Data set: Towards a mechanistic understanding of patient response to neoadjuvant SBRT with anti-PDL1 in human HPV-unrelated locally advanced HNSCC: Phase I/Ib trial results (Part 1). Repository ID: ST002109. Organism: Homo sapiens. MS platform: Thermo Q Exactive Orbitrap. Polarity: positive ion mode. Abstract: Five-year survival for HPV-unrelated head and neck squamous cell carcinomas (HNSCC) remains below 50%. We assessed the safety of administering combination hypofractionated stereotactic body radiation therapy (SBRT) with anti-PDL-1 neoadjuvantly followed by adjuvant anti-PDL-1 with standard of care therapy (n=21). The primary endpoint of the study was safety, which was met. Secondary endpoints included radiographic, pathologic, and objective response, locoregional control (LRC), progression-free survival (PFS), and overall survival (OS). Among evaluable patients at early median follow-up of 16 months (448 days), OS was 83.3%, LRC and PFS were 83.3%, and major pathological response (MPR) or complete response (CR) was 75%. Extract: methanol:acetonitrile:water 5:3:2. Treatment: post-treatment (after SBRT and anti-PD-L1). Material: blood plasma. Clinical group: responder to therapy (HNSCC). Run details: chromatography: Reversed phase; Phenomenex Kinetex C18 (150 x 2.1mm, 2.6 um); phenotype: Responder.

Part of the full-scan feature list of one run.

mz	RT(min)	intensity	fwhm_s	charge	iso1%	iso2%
521.136	3.64	2.7e4	13	-	-	-
594.157	3.64	2.6e4	22	-	-	-
168.040	3.64	2.5e4	19	-	-	-
213.098	3.64	2.2e4	5	-	-	-
202.072	3.64	2.0e4	10	-	-	-
222.098	3.64	1.6e4	8	-	-	-
135.092	3.64	1.5e4	5	-	-	-
174.077	3.64	3.9e4	10	-	-	-
119.082	3.64	3.6e4	4	-	-	-
70.041	3.64	2.5e4	20	-	-	-
168.113	3.64	2.5e4	31	-	-	-
170.096	3.64	2.1e4	8	-	-	-
213.142	3.64	1.9e4	8	-	-	-
464.131	3.64	1.8e4	8	-	-	-
132.066	3.64	1.7e4	6	-	-	-
131.053	3.64	1.4e4	5	-	-	-
125.084	3.66	5.7e4	26	-	-	-
366.373	3.66	3.9e4	6	-	-	-
176.101	3.66	2.0e4	22	-	-	-
110.080	3.66	1.9e4	7	-	-	-
356.069	3.66	1.8e4	3	-	-	-
158.081	3.66	1.5e4	2	-	-	-
197.103	3.67	2.6e5	41	1	8	-
128.058	3.67	9.9e4	13	-	-	-
140.058	3.67	5.7e4	8	-	-	-
67.030	3.67	3.9e4	33	-	-	-
113.060	3.67	3.3e4	2	-	-	-
215.104	3.67	1.5e4	5	-	-	-
157.097	3.67	1.5e4	2	-	-	-
340.357	3.68	3.4e4	6	-	-	-
804.551	3.68	4.9e4	3	-	-	-
94.041	3.68	1.7e4	3	-	-	-
228.232	3.68	1.2e4	5	-	-	-
146.980	3.69	2.4e5	30	-	-	-
809.586	3.69	5.3e4	3	-	-	-
748.584	3.69	2.9e4	2	-	-	-
142.134	3.69	2.3e4	4	-	-	-
127.123	3.69	1.8e4	4	-	-	-
73.077	3.69	2.6e4	5	-	-	-
130.098	3.69	1.3e4	3	-	-	-
